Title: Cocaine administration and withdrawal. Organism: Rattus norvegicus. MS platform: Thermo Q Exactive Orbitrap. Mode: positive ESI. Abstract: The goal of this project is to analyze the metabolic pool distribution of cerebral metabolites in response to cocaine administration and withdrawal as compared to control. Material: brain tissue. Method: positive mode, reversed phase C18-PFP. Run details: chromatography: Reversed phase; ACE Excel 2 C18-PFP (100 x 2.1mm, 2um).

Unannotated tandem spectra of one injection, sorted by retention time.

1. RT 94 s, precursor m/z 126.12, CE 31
Strong (> 10 %): 109.08

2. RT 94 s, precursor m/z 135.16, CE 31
Strong (> 10 %): 89.12
Weak (≤ 10 %): 107.18

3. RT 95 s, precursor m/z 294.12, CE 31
Strong (> 10 %): 276.17

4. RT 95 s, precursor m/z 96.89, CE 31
Strong (> 10 %): 55.16	69.07	79.09
Weak (≤ 10 %): 67.19	68.13	97.00

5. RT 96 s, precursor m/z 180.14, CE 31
Strong (> 10 %): 110.02	133.08	134.11	135.19	137.06	150.94	152.12	162.13	163.13	180.18
Weak (≤ 10 %): 120.47	132.09	138.06	145.12	147.11	147.91	161.13	164.41	165.20	171.93

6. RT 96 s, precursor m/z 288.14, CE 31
Strong (> 10 %): 270.15

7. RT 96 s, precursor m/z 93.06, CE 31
Strong (> 10 %): 57.17	75.11

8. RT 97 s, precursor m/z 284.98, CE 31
Strong (> 10 %): 153.05

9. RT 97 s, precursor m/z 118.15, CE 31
Strong (> 10 %): 72.10
Weak (≤ 10 %): 100.10

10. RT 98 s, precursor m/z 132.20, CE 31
Strong (> 10 %): 86.14

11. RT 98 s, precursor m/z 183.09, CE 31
Strong (> 10 %): 155.07
Weak (≤ 10 %): 126.06	134.11	135.09	152.03	156.06	165.07

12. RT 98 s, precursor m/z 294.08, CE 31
Strong (> 10 %): 276.15
